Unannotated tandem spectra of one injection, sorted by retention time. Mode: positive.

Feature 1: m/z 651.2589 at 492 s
116.067: 6;
240.129: 5;
244.127: 13;
245.107: 6;
252.143: 4;
258.005: 4;
268.125: 4;
298.027: 5;
337.015: 5;
337.105: 100;
338.108: 27;
362.893: 4;
437.711: 4;
497.191: 7;
553.745: 5;
622.033: 13;
641.523: 5;
649.183: 5

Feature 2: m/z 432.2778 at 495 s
125.072: 27;
129.102: 16;
137.070: 100;
137.095: 20;
138.072: 18;
151.093: 15;
182.128: 72;
191.025: 12;
198.971: 13;
221.166: 19;
239.978: 13;
249.157: 40;
250.102: 11;
289.948: 12;
294.218: 20;
336.912: 12;
387.196: 38;
388.197: 16

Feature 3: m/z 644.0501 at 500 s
131.081: 20;
142.101: 19;
149.061: 55;
229.129: 24;
239.153: 24;
298.986: 24;
354.955: 25;
371.114: 20;
372.981: 24;
387.340: 24;
414.010: 21;
425.716: 18;
432.899: 21;
459.463: 23;
508.702: 21;
602.020: 100;
603.031: 21;
639.979: 21

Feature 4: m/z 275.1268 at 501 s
111.044: 20;
141.014: 21;
181.942: 23;
190.929: 19;
195.135: 20;
203.943: 18;
204.939: 26;
211.915: 20;
217.106: 100;
219.901: 24;
222.945: 18;
231.148: 17;
240.972: 22;
244.924: 44;
257.003: 18;
258.980: 44;
262.929: 41;
272.921: 17

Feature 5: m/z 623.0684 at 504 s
287.948: 5;
289.944: 10;
290.928: 6;
331.954: 13;
351.961: 11;
353.956: 7;
373.964: 5;
393.971: 24;
413.978: 18;
415.973: 18;
455.987: 23;
457.986: 9;
475.994: 23;
477.989: 41;
478.989: 5;
540.005: 100;
541.008: 16;
558.016: 35

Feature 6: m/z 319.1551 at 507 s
124.054: 13;
149.061: 10;
166.085: 8;
188.946: 8;
189.125: 10;
204.948: 10;
209.894: 12;
217.116: 8;
257.001: 11;
261.000: 10;
261.131: 100;
262.131: 8

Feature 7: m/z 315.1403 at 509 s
105.032: 44;
106.037: 9;
139.085: 7;
149.059: 100;
149.097: 6;
150.063: 19;
175.070: 4;
177.007: 5;
177.087: 4;
178.971: 5;
187.040: 4;
203.971: 4;
210.095: 4;
220.982: 6;
231.125: 4;
251.973: 4;
256.995: 7;
289.979: 4

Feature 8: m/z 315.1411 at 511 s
105.034: 71;
105.067: 4;
106.036: 6;
149.059: 100;
150.061: 17;
150.098: 5;
153.097: 6;
155.053: 5;
181.940: 4;
184.929: 4;
199.941: 4;
207.047: 4;
207.986: 5;
237.936: 4;
247.890: 4;
256.113: 4;
263.857: 3;
289.174: 4

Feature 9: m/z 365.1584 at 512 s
96.048: 4;
166.135: 4;
183.992: 4;
213.091: 4;
221.154: 3;
233.078: 6;
243.094: 4;
281.032: 4;
281.084: 3;
282.932: 5;
303.204: 5;
305.153: 25;
306.164: 4;
308.944: 4;
311.042: 3;
328.992: 4;
363.110: 5;
363.165: 100

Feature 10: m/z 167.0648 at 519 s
130.978: 24;
133.015: 100;
134.007: 18;
149.047: 33;
150.969: 19;
151.028: 74;
152.026: 24;
153.027: 49

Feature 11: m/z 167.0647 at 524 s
133.015: 40;
134.014: 9;
149.044: 21;
150.043: 10;
151.023: 100;
151.051: 9;
151.980: 11;
153.022: 8;
156.994: 9

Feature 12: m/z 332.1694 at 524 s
95.047: 2;
105.033: 29;
125.109: 2;
135.080: 1;
149.019: 2;
149.060: 100;
149.094: 3;
150.062: 12;
151.037: 2;
161.972: 2;
181.044: 2;
197.099: 2;
255.068: 3;
261.010: 2;
264.909: 2;
286.160: 1;
300.937: 2;
302.905: 2

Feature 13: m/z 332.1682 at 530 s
99.987: 2;
105.034: 30;
108.058: 2;
149.059: 100;
150.061: 23;
171.015: 2;
215.025: 2;
220.935: 3;
225.031: 2;
259.849: 2;
261.136: 2;
272.115: 2;
282.913: 4;
302.909: 2;
304.867: 2;
315.004: 2;
316.982: 2;
317.127: 2

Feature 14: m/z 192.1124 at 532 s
106.063: 6;
107.049: 14;
107.072: 8;
108.076: 10;
109.087: 10;
122.059: 16;
132.078: 5;
134.061: 50;
135.044: 16;
135.065: 5;
138.055: 5;
150.090: 100;
151.095: 16;
164.073: 12;
169.031: 5;
174.092: 21;
181.073: 39;
182.078: 12

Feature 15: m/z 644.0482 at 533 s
193.120: 3;
243.096: 7;
279.086: 4;
301.075: 15;
302.073: 4;
305.136: 3;
311.108: 3;
323.058: 3;
330.117: 3;
338.039: 3;
363.143: 4;
365.135: 100;
366.139: 21;
368.246: 3;
505.494: 4;
542.015: 4;
622.024: 3;
642.412: 4

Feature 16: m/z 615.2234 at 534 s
279.090: 2;
301.072: 12;
302.076: 4;
303.070: 1;
337.105: 100;
338.108: 20;
339.108: 2

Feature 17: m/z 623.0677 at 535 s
269.937: 5;
287.950: 5;
289.941: 8;
331.954: 15;
333.950: 5;
351.962: 8;
353.954: 6;
393.971: 21;
413.978: 17;
415.971: 14;
455.987: 24;
475.994: 22;
477.990: 39;
478.991: 5;
540.007: 100;
541.004: 11;
558.016: 34;
559.026: 5

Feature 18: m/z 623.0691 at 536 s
287.948: 6;
289.943: 9;
290.926: 5;
329.960: 5;
331.953: 12;
333.949: 5;
351.959: 8;
353.955: 6;
393.971: 23;
413.976: 14;
415.974: 14;
455.989: 20;
457.987: 7;
475.996: 24;
477.990: 41;
540.006: 100;
541.011: 14;
558.016: 33

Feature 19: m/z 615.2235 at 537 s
235.131: 3;
238.265: 3;
268.905: 3;
291.882: 4;
299.200: 4;
301.071: 21;
303.070: 4;
337.105: 100;
338.105: 26;
339.171: 3;
355.963: 3;
410.414: 3;
420.740: 3;
497.930: 3;
498.870: 3;
541.716: 4;
558.017: 3;
569.074: 3

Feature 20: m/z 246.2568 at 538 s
102.091: 33;
106.088: 24;
107.091: 14;
120.076: 24;
134.944: 17;
151.020: 16;
159.033: 17;
160.910: 13;
186.097: 12;
228.231: 100;
228.791: 16;
228.895: 20;
229.236: 26;
244.206: 11

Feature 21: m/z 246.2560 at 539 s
102.085: 16;
106.085: 52;
120.080: 15;
137.074: 12;
143.080: 18;
178.127: 21;
184.200: 22;
188.065: 15;
202.218: 16;
203.893: 14;
212.951: 15;
217.938: 14;
228.232: 100;
229.233: 19;
242.113: 12

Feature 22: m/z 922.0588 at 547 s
132.988: 53;
157.049: 58;
199.186: 53;
228.110: 51;
286.162: 47;
362.253: 55;
553.610: 51;
611.158: 49;
622.024: 58;
644.015: 100;
679.010: 61;
687.610: 62;
751.555: 54;
755.080: 51;
767.639: 47;
782.773: 57;
789.975: 67;
814.835: 55

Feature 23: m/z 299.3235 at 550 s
99.048: 22;
119.117: 20;
129.105: 22;
171.112: 20;
176.093: 30;
177.136: 22;
197.039: 22;
198.919: 20;
212.238: 100;
213.012: 20;
213.244: 23;
219.051: 22;
224.995: 28;
228.065: 22;
236.912: 20;
247.244: 20;
268.979: 32;
297.289: 74

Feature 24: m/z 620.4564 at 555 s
269.939: 4;
287.952: 4;
289.942: 7;
331.952: 10;
349.962: 4;
351.959: 8;
393.972: 21;
395.964: 5;
413.977: 15;
415.973: 14;
455.987: 16;
457.981: 8;
475.992: 20;
477.990: 34;
478.989: 5;
540.006: 100;
541.008: 7;
558.017: 32

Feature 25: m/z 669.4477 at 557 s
128.995: 8;
134.996: 5;
144.081: 5;
213.076: 6;
224.133: 7;
285.956: 7;
338.105: 7;
370.815: 6;
400.784: 5;
477.944: 6;
477.992: 7;
479.216: 6;
540.007: 9;
558.021: 5;
570.997: 5;
622.031: 100;
623.030: 17;
650.992: 6

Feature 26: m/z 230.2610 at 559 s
96.051: 7;
96.996: 5;
107.051: 14;
135.080: 18;
153.087: 6;
160.995: 7;
162.051: 6;
168.009: 5;
168.929: 5;
199.062: 7;
207.052: 6;
212.095: 5;
212.238: 100;
213.090: 5;
213.242: 15

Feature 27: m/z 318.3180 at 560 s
102.092: 5;
212.236: 3;
230.249: 1;
256.263: 100;
257.267: 16;
258.269: 2;
300.290: 6;
301.288: 1

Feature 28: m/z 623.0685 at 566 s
269.937: 4;
287.948: 4;
289.947: 5;
291.940: 5;
331.954: 8;
351.958: 8;
352.944: 5;
393.972: 19;
413.981: 9;
415.972: 16;
455.989: 18;
457.985: 7;
475.995: 21;
477.990: 35;
540.006: 100;
541.009: 9;
558.016: 31

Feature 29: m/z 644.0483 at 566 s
126.060: 33;
135.079: 39;
140.044: 33;
149.050: 44;
156.996: 47;
179.998: 34;
203.858: 34;
209.117: 79;
223.209: 33;
238.076: 48;
246.060: 43;
251.030: 44;
304.790: 33;
338.965: 50;
417.087: 34;
501.110: 40;
550.878: 34;
602.017: 100

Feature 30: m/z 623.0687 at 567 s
287.949: 5;
289.943: 7;
290.929: 5;
331.954: 8;
351.959: 7;
353.957: 4;
393.970: 18;
413.976: 11;
415.974: 11;
455.986: 19;
457.986: 6;
475.992: 16;
477.987: 34;
478.988: 5;
540.006: 100;
541.009: 12;
558.016: 27;
559.021: 5

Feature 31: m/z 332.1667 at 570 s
105.034: 37;
118.075: 2;
136.064: 2;
149.059: 100;
150.064: 16;
160.034: 4;
167.072: 2;
192.937: 3;
196.126: 3;
199.953: 3;
211.996: 3;
224.069: 3;
225.038: 4;
231.143: 3;
279.109: 3;
298.213: 3;
313.203: 5;
319.090: 3

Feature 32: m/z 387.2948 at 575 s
116.973: 11;
121.061: 9;
127.077: 9;
143.027: 8;
148.962: 13;
149.056: 11;
162.132: 7;
178.119: 11;
196.131: 12;
205.129: 100;
206.135: 11;
206.188: 7;
210.011: 7;
224.074: 9;
232.817: 8;
241.142: 8;
245.052: 13;
336.863: 8

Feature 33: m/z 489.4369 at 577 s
131.015: 5;
151.144: 6;
175.095: 8;
217.073: 5;
231.081: 6;
233.034: 5;
274.017: 6;
278.920: 5;
279.168: 8;
316.855: 5;
337.109: 7;
340.996: 6;
369.147: 6;
426.291: 5;
426.327: 10;
444.353: 100;
445.352: 22;
446.359: 8

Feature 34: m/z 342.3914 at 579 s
105.034: 74;
119.090: 35;
135.038: 23;
163.075: 88;
163.112: 27;
168.075: 26;
179.073: 25;
180.102: 22;
181.111: 23;
186.196: 31;
186.226: 100;
187.222: 27;
202.218: 23;
244.975: 22;
257.104: 27;
260.951: 24;
303.082: 23;
307.208: 27

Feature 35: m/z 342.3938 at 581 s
105.034: 22;
113.106: 6;
152.146: 6;
163.075: 16;
178.132: 6;
180.992: 6;
184.216: 9;
186.219: 27;
187.018: 7;
187.224: 12;
200.199: 20;
202.214: 13;
203.055: 6;
227.191: 7;
241.234: 6;
328.004: 7;
340.312: 8;
340.358: 100

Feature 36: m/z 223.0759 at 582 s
104.052: 52;
151.090: 40;
169.029: 43;
169.058: 55;
191.001: 100;
192.994: 36;
196.969: 49;
204.116: 61;
207.033: 70;
208.020: 40;
208.976: 39;
209.006: 88;
210.995: 44

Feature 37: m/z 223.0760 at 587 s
106.050: 42;
135.057: 29;
137.095: 73;
159.924: 27;
167.910: 28;
190.999: 42;
198.987: 40;
207.033: 45;
208.033: 50;
209.007: 100;
210.988: 31;
212.019: 35

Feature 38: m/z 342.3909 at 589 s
105.031: 6;
155.144: 5;
163.075: 2;
164.078: 2;
165.090: 2;
186.220: 14;
188.074: 2;
195.098: 2;
199.917: 2;
200.200: 2;
203.126: 2;
257.994: 2;
267.181: 2;
280.175: 2;
285.170: 2;
296.262: 2;
325.343: 2;
340.357: 100

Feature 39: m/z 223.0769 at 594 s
98.959: 13;
118.986: 14;
147.018: 20;
149.043: 16;
152.071: 27;
161.049: 17;
178.075: 15;
191.001: 82;
200.990: 23;
204.085: 20;
207.030: 37;
209.012: 100;
210.011: 31;
211.013: 13;
214.016: 16

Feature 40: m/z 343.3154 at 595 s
95.044: 1;
105.035: 7;
109.102: 1;
116.117: 1;
135.087: 2;
163.081: 2;
183.173: 8;
186.012: 1;
186.223: 1;
191.954: 1;
213.143: 1;
218.154: 1;
226.215: 1;
240.232: 100;
241.235: 19;
242.235: 2;
282.271: 1;
307.201: 1

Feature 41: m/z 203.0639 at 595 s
97.020: 3;
109.010: 5;
110.020: 5;
125.005: 9;
126.005: 2;
142.082: 3;
148.965: 4;
155.965: 3;
156.166: 3;
167.916: 4;
171.026: 4;
184.036: 7;
185.042: 100;
185.155: 3;
186.050: 93;
187.058: 10;
188.046: 11

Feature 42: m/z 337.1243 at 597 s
128.983: 35;
133.101: 33;
142.076: 33;
155.143: 100;
159.115: 39;
166.053: 30;
205.116: 42;
209.076: 36;
210.991: 32;
212.236: 33;
221.230: 30;
227.029: 52;
244.133: 30;
279.198: 33;
299.053: 32;
302.145: 48;
335.186: 32;
335.218: 88

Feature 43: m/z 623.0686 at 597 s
269.937: 6;
287.946: 5;
289.946: 8;
290.927: 8;
331.952: 10;
351.962: 8;
353.957: 5;
373.962: 5;
393.972: 21;
413.977: 15;
415.973: 10;
455.989: 22;
475.994: 21;
477.989: 39;
478.972: 5;
540.007: 100;
541.012: 9;
558.017: 27

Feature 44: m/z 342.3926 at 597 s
95.089: 9;
105.034: 15;
109.105: 4;
113.094: 12;
141.091: 3;
155.143: 83;
156.146: 18;
157.071: 3;
163.074: 5;
183.178: 7;
184.203: 14;
186.221: 27;
191.006: 3;
202.217: 6;
240.232: 100;
241.234: 8;
326.068: 3;
340.359: 14

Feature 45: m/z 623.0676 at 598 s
289.946: 7;
311.948: 4;
331.956: 13;
349.967: 5;
351.961: 8;
391.973: 5;
393.971: 21;
413.977: 15;
415.973: 16;
455.985: 21;
457.982: 9;
475.994: 24;
476.997: 5;
477.990: 32;
478.992: 6;
540.005: 100;
541.007: 12;
558.017: 31

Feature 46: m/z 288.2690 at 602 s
105.063: 7;
118.078: 6;
121.064: 7;
187.045: 6;
201.116: 7;
202.111: 7;
203.863: 5;
223.174: 6;
226.222: 6;
242.248: 100;
243.255: 20;
244.157: 8;
244.252: 8;
249.181: 6;
268.293: 6;
270.244: 20;
272.182: 6;
286.314: 13

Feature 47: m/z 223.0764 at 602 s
116.001: 28;
123.083: 26;
133.065: 19;
148.082: 20;
153.005: 23;
177.976: 22;
180.003: 20;
191.002: 61;
197.013: 22;
207.034: 89;
209.009: 100;
215.000: 19;
223.080: 21

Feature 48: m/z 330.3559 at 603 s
105.032: 23;
141.135: 4;
149.060: 100;
150.014: 3;
150.061: 9;
151.113: 4;
157.094: 4;
161.088: 3;
163.147: 4;
171.017: 4;
171.061: 3;
180.056: 4;
195.047: 4;
208.149: 5;
225.041: 5;
243.044: 3;
261.130: 4;
312.329: 9

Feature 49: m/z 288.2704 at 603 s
97.063: 4;
103.122: 6;
113.060: 3;
120.067: 9;
120.938: 6;
135.094: 3;
140.966: 4;
166.090: 4;
173.050: 4;
174.875: 4;
200.987: 4;
242.247: 100;
243.111: 4;
243.245: 13;
270.241: 11;
271.243: 4;
286.218: 4;
286.300: 7

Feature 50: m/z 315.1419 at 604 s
105.032: 50;
106.042: 6;
129.056: 6;
149.061: 100;
150.060: 12;
151.030: 6;
151.062: 6;
152.979: 5;
153.143: 5;
155.070: 5;
161.115: 6;
194.974: 6;
215.065: 5;
225.101: 6;
226.250: 6;
236.166: 6;
251.144: 7;
295.224: 6

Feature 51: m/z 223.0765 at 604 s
98.967: 16;
105.069: 21;
139.007: 17;
140.023: 21;
164.998: 17;
165.020: 27;
169.040: 16;
182.092: 29;
190.999: 83;
192.000: 18;
193.005: 24;
197.010: 26;
207.031: 100;
208.034: 28;
209.010: 79;
209.058: 18;
211.001: 16;
216.019: 17

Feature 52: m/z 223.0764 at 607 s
138.101: 12;
151.116: 11;
169.040: 34;
171.009: 13;
179.162: 11;
182.961: 13;
190.998: 68;
192.001: 18;
193.007: 24;
197.015: 13;
207.030: 71;
208.031: 26;
209.009: 100;
210.011: 39;
210.988: 11;
211.014: 18;
212.966: 11;
214.985: 13

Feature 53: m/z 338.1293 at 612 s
121.101: 40;
135.077: 36;
135.108: 52;
151.130: 41;
181.080: 45;
192.118: 32;
200.197: 100;
205.163: 38;
221.158: 39;
226.047: 32;
235.091: 45;
244.114: 42;
247.011: 55;
255.043: 38;
299.093: 35;
305.138: 37;
327.164: 36;
335.342: 86

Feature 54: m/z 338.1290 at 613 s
115.965: 50;
121.881: 32;
153.132: 35;
168.072: 41;
180.072: 33;
200.199: 100;
219.147: 48;
228.991: 33;
238.971: 57;
253.101: 32;
289.114: 46

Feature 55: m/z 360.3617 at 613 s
105.032: 33;
125.097: 5;
134.975: 6;
136.067: 5;
145.022: 6;
149.052: 5;
151.110: 7;
163.076: 43;
163.123: 6;
164.079: 6;
179.071: 5;
180.141: 6;
184.206: 6;
213.176: 5;
263.050: 6;
324.360: 100;
325.364: 23;
329.717: 6

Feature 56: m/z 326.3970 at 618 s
184.206: 12;
186.221: 100;
187.225: 13

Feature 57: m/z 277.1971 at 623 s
107.052: 4;
123.047: 4;
135.131: 4;
153.090: 4;
173.099: 4;
177.129: 5;
179.107: 41;
191.082: 4;
203.116: 4;
213.108: 6;
234.207: 4;
235.135: 4;
235.169: 100;
236.173: 13;
237.178: 5;
261.141: 5

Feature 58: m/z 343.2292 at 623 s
105.034: 100;
106.035: 39;
136.074: 38;
157.051: 18;
163.076: 44;
165.091: 19;
169.000: 16;
183.049: 19;
186.222: 24;
187.221: 35;
203.029: 20;
214.858: 16;
215.106: 16;
227.161: 17;
231.090: 17;
233.180: 18;
247.014: 17;
297.118: 23

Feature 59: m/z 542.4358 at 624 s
123.082: 13;
151.072: 19;
154.096: 11;
155.106: 15;
169.086: 58;
181.083: 21;
183.100: 12;
197.080: 28;
213.112: 18;
241.107: 23;
242.261: 11;
290.267: 20;
291.261: 9;
297.169: 100;
298.171: 27;
337.099: 8;
339.147: 8;
540.282: 8

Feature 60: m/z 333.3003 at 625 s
105.034: 27;
119.051: 5;
133.066: 4;
147.121: 4;
149.059: 100;
149.146: 6;
150.067: 9;
155.087: 4;
161.099: 4;
195.206: 4;
225.046: 12;
226.038: 5;
240.267: 20;
246.041: 4;
301.055: 4;
313.341: 5;
331.130: 4;
331.206: 5

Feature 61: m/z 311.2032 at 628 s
111.044: 16;
123.040: 8;
137.070: 9;
137.096: 7;
140.006: 7;
149.029: 8;
153.056: 36;
154.058: 9;
159.123: 8;
181.125: 15;
190.103: 9;
209.116: 100;
211.170: 12;
222.149: 8;
233.184: 9;
237.110: 15;
309.133: 11;
309.327: 13

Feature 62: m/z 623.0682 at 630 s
247.930: 5;
289.943: 4;
291.938: 4;
329.956: 5;
331.954: 10;
349.967: 5;
351.960: 9;
393.972: 22;
413.978: 16;
415.972: 12;
455.987: 21;
457.987: 5;
475.993: 22;
477.989: 39;
478.987: 5;
540.007: 100;
541.006: 9;
558.016: 34

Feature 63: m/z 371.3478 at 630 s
149.054: 2;
165.080: 3;
178.097: 4;
194.986: 3;
201.132: 3;
207.106: 3;
228.149: 2;
239.115: 2;
268.224: 4;
268.263: 100;
269.267: 18;
270.271: 5;
324.323: 34;
325.327: 9;
326.328: 3;
341.738: 3;
349.016: 2;
369.380: 3

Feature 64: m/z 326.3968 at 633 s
95.082: 19;
108.086: 16;
128.033: 21;
137.029: 16;
163.103: 20;
171.969: 16;
172.993: 31;
186.221: 100;
187.112: 17;
207.103: 15;
221.069: 24;
243.204: 17;
249.120: 16;
281.296: 16;
282.316: 19;
289.179: 17;
291.267: 16;
310.306: 22

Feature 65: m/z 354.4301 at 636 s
95.085: 6;
119.050: 7;
124.961: 8;
129.073: 6;
137.096: 6;
140.074: 6;
153.088: 6;
184.204: 6;
186.222: 100;
187.232: 12;
212.235: 12;
214.252: 87;
215.252: 8;
217.056: 7;
272.159: 9;
310.322: 6;
336.330: 7;
352.184: 7

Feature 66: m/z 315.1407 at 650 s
95.084: 7;
105.033: 48;
119.083: 3;
123.039: 5;
135.116: 3;
137.127: 4;
141.017: 3;
149.059: 100;
150.068: 17;
154.080: 3;
161.128: 3;
168.100: 3;
177.128: 4;
208.966: 3;
214.136: 3;
248.163: 3;
254.186: 3;
313.228: 3

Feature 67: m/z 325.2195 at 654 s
107.048: 4;
111.046: 10;
125.059: 4;
153.054: 10;
163.039: 3;
163.113: 5;
165.050: 5;
177.092: 3;
181.124: 6;
191.108: 4;
209.088: 3;
209.117: 100;
210.121: 16;
211.123: 4;
237.110: 24;
251.127: 3;
269.137: 3;
279.147: 3

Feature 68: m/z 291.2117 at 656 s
203.104: 1;
217.125: 1;
217.160: 2;
233.154: 15;
249.185: 100;
250.189: 20;
251.191: 2

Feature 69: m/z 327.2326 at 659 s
98.049: 38;
115.041: 61;
145.102: 49;
161.088: 38;
161.136: 36;
186.224: 100;
197.146: 36;
201.162: 37;
202.172: 49;
212.235: 44;
246.152: 40;
247.170: 41;
270.971: 37;
274.180: 47;
308.339: 39;
311.050: 37;
317.239: 44;
325.223: 57

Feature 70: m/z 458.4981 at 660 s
96.999: 1;
194.125: 1;
212.237: 74;
213.241: 16;
214.241: 1;
267.140: 1;
290.293: 1;
366.311: 1;
366.409: 100;
367.412: 29;
368.417: 4

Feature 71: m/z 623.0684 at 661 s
265.947: 5;
289.945: 5;
291.937: 6;
331.952: 9;
337.103: 5;
351.957: 7;
353.954: 6;
373.962: 6;
393.969: 24;
413.977: 15;
415.973: 14;
455.987: 20;
457.976: 5;
475.995: 28;
477.989: 41;
540.006: 100;
541.010: 9;
558.016: 32

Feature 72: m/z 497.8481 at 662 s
121.069: 27;
131.083: 16;
133.086: 50;
147.079: 34;
165.090: 41;
177.110: 49;
204.105: 22;
217.127: 15;
233.189: 100;
234.194: 19;
277.223: 36;
363.180: 20;
407.205: 35;
451.231: 17;
452.240: 17;
495.262: 20;
495.302: 16;
496.251: 17

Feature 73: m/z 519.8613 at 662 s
121.065: 52;
133.085: 68;
163.115: 24;
177.114: 81;
193.124: 45;
233.190: 100;
253.144: 23;
259.210: 22;
277.213: 59;
278.219: 26;
283.172: 42;
341.204: 27;
405.261: 25;
407.203: 59;
435.217: 22;
451.227: 49;
495.252: 77;
507.268: 21

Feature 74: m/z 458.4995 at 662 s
131.062: 4;
155.153: 6;
183.073: 4;
212.238: 86;
213.239: 8;
253.182: 4;
268.082: 4;
271.095: 3;
277.138: 4;
287.149: 5;
295.221: 4;
366.407: 100;
367.410: 29;
368.429: 4;
430.932: 4;
453.363: 3;
456.262: 29;
456.782: 6

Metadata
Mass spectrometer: maXis
This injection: run type: medium control; medium: R2A broth
Project: 3D molecular cartography of the Panamanian rocket frog Colostethus panamansis (Dendrobatidae)
MassIVE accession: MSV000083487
